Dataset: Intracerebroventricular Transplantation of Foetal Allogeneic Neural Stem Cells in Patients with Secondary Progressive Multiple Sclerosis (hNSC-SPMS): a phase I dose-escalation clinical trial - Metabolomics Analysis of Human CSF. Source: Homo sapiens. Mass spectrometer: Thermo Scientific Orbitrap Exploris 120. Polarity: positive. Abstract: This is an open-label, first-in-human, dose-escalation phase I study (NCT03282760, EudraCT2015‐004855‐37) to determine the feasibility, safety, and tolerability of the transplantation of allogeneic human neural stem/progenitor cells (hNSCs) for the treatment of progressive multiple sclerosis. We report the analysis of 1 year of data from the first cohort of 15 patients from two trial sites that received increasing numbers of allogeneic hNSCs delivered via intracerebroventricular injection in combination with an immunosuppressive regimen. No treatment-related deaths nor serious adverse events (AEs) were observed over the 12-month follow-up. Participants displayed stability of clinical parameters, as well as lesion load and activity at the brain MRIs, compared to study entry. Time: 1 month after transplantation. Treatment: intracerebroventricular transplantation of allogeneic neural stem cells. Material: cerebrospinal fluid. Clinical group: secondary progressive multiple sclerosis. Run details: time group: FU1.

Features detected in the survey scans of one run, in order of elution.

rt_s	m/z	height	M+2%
2	138.480	1.4e5	-
2	138.980	6.6e4	-
2	158.972	7.9e4	-
2	102.128	4.9e4	-
2	90.005	2.5e5	-
2	73.065	5.1e4	-
2	132.978	5.0e4	-
3	246.862	7.3e4	-
3	95.086	4.9e4	-
3	277.905	4.7e4	-
3	161.970	1.4e5	-
3	87.506	1.2e5	-
3	282.883	6.0e4	-
3	181.996	5.9e4	-
3	119.536	5.5e4	-
3	318.792	4.9e4	-
3	305.899	3.6e5	-
3	167.999	3.0e5	-
3	328.915	2.4e5	-
3	285.894	1.7e5	-
3	264.873	1.3e5	-
3	103.956	5.7e4	-
3	125.530	5.6e4	-
3	290.913	5.5e4	-
3	72.937	5.2e4	-
3	122.964	5.1e4	-
3	183.969	5.0e4	-
3	221.985	4.7e4	-
3	119.029	2.0e5	-
3	306.895	7.3e4	-
3	89.002	4.7e4	-
4	105.016	1.2e5	-
4	101.012	1.1e5	-
4	286.892	7.9e4	-
4	173.117	4.9e4	-
4	99.515	9.2e4	-
4	170.488	8.9e4	-
4	300.055	7.9e4	-
4	86.506	7.9e4	-
4	163.984	7.4e4	-
4	193.989	6.6e4	-
4	303.904	6.6e4	-
4	373.105	6.2e4	-
4	503.158	6.0e4	-
4	225.185	4.9e4	-
4	161.970	1.4e5	-
4	87.506	1.0e5	-
4	113.029	9.0e4	-
4	114.022	8.0e4	-
4	83.086	6.1e4	-
4	132.975	5.4e4	-
4	127.972	5.3e4	-
4	196.994	4.8e4	-
4	295.883	4.7e4	-
5	91.505	3.5e5	-
5	78.999	1.4e5	-
5	125.536	6.6e4	-
5	170.985	4.8e4	-
5	119.029	1.7e5	-
5	181.995	5.5e4	-
5	150.014	5.0e4	-
5	165.091	4.7e4	-
5	115.964	3.4e5	-
5	127.979	5.8e4	-
5	100.932	6.8e4	-
5	201.972	6.0e4	-
5	142.991	5.4e4	-
6	143.959	1.8e5	-
6	106.520	5.8e4	-
6	503.158	4.6e4	-
6	113.029	8.5e4	-
6	72.937	5.4e4	-
6	128.019	4.9e4	-
6	100.014	3.1e5	-
6	119.029	1.9e5	-
6	159.065	6.6e4	-
7	67.996	5.3e4	-
7	89.002	5.2e4	-
7	88.023	5.1e4	-
7	255.196	5.1e4	-
7	114.526	6.0e4	-
7	282.251	5.5e4	-
7	85.029	5.3e4	-
7	333.547	4.6e4	-
7	68.993	7.4e5	-
7	83.039	5.1e4	-
7	181.996	7.6e4	-
7	226.955	4.6e4	-
8	81.521	3.1e5	-
9	224.989	7.1e4	-
9	118.086	7.9e5	-
9	100.014	2.6e5	-
9	161.970	1.3e5	-
9	78.500	4.6e4	-
9	90.507	6.7e5	-
10	98.016	7.0e4	-
10	224.128	5.1e4	-
10	100.014	2.4e5	-
10	538.150	5.1e4	-
10	68.993	6.9e5	-
11	110.542	6.1e4	-
11	171.102	4.6e4	-
11	118.086	7.4e5	-
11	184.986	5.5e5	-
11	135.081	6.0e4	-
12	113.030	7.9e4	-
12	88.023	4.8e4	-
12	143.959	1.2e5	-
12	87.506	7.1e4	-
12	78.500	6.7e4	-
12	110.060	4.8e4	-
13	115.964	2.3e5	-
13	101.012	6.8e4	-
13	243.196	5.3e4	-
13	390.112	5.2e4	-
14	90.507	5.4e5	-
15	119.029	1.2e5	-
16	448.117	4.8e4	-
16	119.086	5.2e5	-
17	171.102	4.7e4	-
17	112.520	5.6e4	-
17	78.500	5.1e4	-
17	113.029	5.5e4	-
17	143.959	1.0e5	-
17	119.029	9.9e4	-
17	101.060	6.3e4	-
17	181.996	5.2e4	-
18	68.993	5.8e5	-
18	101.012	9.7e4	-
18	104.071	5.1e4	-
19	90.507	5.6e5	-
19	186.993	5.3e4	-
20	225.185	4.6e4	-
20	101.012	7.7e4	-
20	582.208	7.5e4	-
20	159.962	6.6e4	-
21	119.029	1.0e5	-
21	112.520	6.2e4	-
21	113.029	5.6e4	-
21	106.520	4.7e4	-
21	90.507	5.3e5	-
21	356.069	5.6e4	-
22	115.964	2.1e5	-
22	78.500	4.6e4	-
22	95.086	4.7e4	-
22	113.029	5.4e4	-
22	158.003	4.4e5	-
22	119.517	5.3e4	-
23	119.029	1.0e5	-
23	275.889	5.0e4	-
24	101.060	6.8e4	-
24	303.884	8.0e4	-
24	112.520	5.9e4	-
24	353.266	5.8e4	-
25	101.012	9.2e4	-
25	113.029	4.8e4	-
25	373.105	4.8e4	-
25	169.122	4.7e4	-
26	90.507	5.7e5	-
26	87.506	6.1e4	-
26	171.138	4.9e4	-
26	225.221	4.7e4	-
27	115.964	1.7e5	-
27	90.507	5.6e5	-
27	112.519	5.9e4	-
27	98.014	3.8e5	-
27	195.123	5.0e4	-
28	123.055	5.8e4	-
28	90.507	4.7e5	-
28	159.965	9.0e4	-
28	596.138	4.9e4	-
28	181.996	4.9e4	-
28	171.102	4.8e4	-
29	113.029	7.8e4	-
29	119.029	9.9e4	-
29	98.016	8.5e4	-
29	102.128	6.3e4	-
29	184.961	4.7e4	-
30	108.518	1.1e5	-
30	149.956	8.2e4	-
30	373.105	4.7e4	-
30	101.012	8.0e4	-
30	113.029	6.2e4	-
30	112.520	5.3e4	-
30	148.953	5.0e4	-
30	98.984	5.4e4	-
30	129.066	4.7e4	-
31	311.222	5.4e4	-
31	125.060	4.9e4	-
31	249.957	4.7e4	-
32	90.507	4.6e5	-
32	118.086	8.0e5	-
32	181.996	4.8e4	-
32	239.201	4.9e4	-
32	87.092	4.8e4	-
33	68.993	5.6e5	-
33	90.507	4.6e5	-
33	173.081	7.4e4	-
33	125.536	5.3e4	-
33	115.964	1.9e5	-
